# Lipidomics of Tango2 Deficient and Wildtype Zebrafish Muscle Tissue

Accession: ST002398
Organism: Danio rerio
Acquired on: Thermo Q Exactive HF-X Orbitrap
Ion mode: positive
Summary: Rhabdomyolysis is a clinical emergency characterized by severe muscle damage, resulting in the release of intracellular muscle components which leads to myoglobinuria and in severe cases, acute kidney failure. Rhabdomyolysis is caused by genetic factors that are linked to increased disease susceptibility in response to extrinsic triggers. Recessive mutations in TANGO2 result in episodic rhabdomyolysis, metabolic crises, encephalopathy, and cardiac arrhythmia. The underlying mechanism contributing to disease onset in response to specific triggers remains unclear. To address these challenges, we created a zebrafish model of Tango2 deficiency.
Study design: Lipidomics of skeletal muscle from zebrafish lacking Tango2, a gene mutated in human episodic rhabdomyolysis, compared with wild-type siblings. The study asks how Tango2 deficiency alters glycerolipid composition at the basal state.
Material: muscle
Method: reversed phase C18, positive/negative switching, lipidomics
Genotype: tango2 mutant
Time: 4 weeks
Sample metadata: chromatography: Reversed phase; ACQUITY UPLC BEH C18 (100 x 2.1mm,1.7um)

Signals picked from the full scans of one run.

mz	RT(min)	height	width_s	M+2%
677.5712	12.15	1.2e6	6	-
688.6397	12.15	1.2e6	6	-
771.6124	12.15	9.2e5	13	-
727.7329	12.15	8.1e5	32	-
832.5866	12.15	5.2e5	14	-
486.8237	12.15	5.2e5	36	-
793.6772	12.17	4.7e6	11	-
652.6247	12.17	4.1e6	14	-
858.6612	12.17	4.0e6	6	-
628.6037	12.17	2.2e6	8	-
729.7492	12.17	1.3e6	6	-
659.6022	12.17	1.3e6	7	-
355.2848	12.17	1.1e6	28	-
800.6179	12.17	1.0e6	6	-
643.6345	12.17	9.3e5	6	-
576.5724	12.19	7.1e6	7	-
918.6966	12.19	3.6e6	7	-
600.5912	12.19	3.6e6	7	-
774.6020	12.19	3.4e6	10	-
616.5643	12.19	2.0e6	7	-
1324.1889	12.19	2.0e6	7	-
264.2690	12.19	1.6e6	13	-
664.5894	12.19	9.1e5	7	-
524.4762	12.19	6.3e5	18	-
1246.1648	12.22	5.5e6	7	32
633.5829	12.22	3.2e6	8	-
1288.1152	12.22	1.1e6	11	-
1367.2543	12.22	1.1e6	11	-
1249.1159	12.22	1.1e6	11	-
792.6733	12.24	5.8e6	9	-
892.6810	12.24	3.7e6	9	-
832.6659	12.24	3.6e6	10	-
493.3896	12.24	2.1e6	15	-
630.6200	12.24	1.3e6	7	-
656.6189	12.24	1.3e6	7	-
797.6267	12.24	1.1e6	14	-
996.7424	12.24	9.3e5	6	-
441.3216	12.24	5.4e5	7	-
655.5670	12.26	1.4e6	10	-
851.7079	12.26	7.8e5	14	-
